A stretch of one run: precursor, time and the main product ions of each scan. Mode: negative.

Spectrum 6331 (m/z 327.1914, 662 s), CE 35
- above 60% of base peak: 185.008
- 25-60%: 184.015
- 5-25%: 183.012,185.017
- below 5%: 119.050,172.000,186.015,199.024,242.986

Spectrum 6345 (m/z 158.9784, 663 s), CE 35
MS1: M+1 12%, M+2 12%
- above 60% of base peak: 102.988
- 25-60%: 68.995,130.984
- 5-25%: 64.132,70.206,73.621,89.158,136.478,137.352

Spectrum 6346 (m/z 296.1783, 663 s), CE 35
- above 60% of base peak: 183.012
- 25-60%: 98.956,296.176
- 5-25%: 96.960,98.964,184.020
- below 5%: 55.952,119.050,136.991,142.992,170.004,193.012,272.833,285.142

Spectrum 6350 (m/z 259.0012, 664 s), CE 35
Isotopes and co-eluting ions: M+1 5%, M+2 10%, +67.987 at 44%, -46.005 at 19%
- above 60% of base peak: 154.992,174.999
- 5-25%: 57.928,67.071,67.977,88.118,126.163,146.938,181.919,195.006

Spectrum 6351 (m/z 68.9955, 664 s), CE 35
- above 60% of base peak: 50.095,51.328,51.737,52.055,52.159,52.299,52.653,55.411,56.348,57.943,58.234,60.236,60.315,61.021,61.073,62.608,64.526,65.887

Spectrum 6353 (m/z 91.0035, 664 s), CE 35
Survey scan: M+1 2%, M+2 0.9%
- above 60% of base peak: 53.488,56.885,58.139,63.220,72.518,78.778,84.083,85.448

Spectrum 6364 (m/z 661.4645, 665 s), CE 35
- above 60% of base peak: 227.202
- 25-60%: 253.217,255.233
- 5-25%: 228.205,254.221,661.465
- below 5%: 78.959,140.012,196.038,452.278

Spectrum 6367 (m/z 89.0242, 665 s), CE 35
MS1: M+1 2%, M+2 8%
- above 60% of base peak: 89.024
- 5-25%: 59.013,68.662,70.641,72.175,78.875,81.271

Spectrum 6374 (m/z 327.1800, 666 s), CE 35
- above 60% of base peak: 327.181
- 25-60%: 185.008
- 5-25%: 183.012,184.015,185.017
- below 5%: 119.050,172.000,186.016,199.023,242.986

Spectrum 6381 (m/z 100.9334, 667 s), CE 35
- above 60% of base peak: 59.091,60.914,61.885,67.072,72.019,72.030,72.052,73.034,74.033,78.053,87.121,89.873,90.859,90.902,94.904,95.009,95.955,97.946

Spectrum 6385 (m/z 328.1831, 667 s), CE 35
- above 60% of base peak: 328.182
- 25-60%: 185.008
- 5-25%: 186.010
- below 5%: 53.042,71.068,149.983,150.000,150.009,180.989,183.012,184.015,185.017,187.019,209.939,215.191,233.858,244.746,304.932

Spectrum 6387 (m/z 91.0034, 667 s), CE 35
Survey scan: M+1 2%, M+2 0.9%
- above 60% of base peak: 51.509,55.373,59.962,60.670,64.882,67.617,70.480,85.203

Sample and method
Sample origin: Vibrio cholerae
Instrument: Thermo Fusion Orbitrap
Strain: N16961 background
Method: rp neg
Material: bacterial cells
Dataset: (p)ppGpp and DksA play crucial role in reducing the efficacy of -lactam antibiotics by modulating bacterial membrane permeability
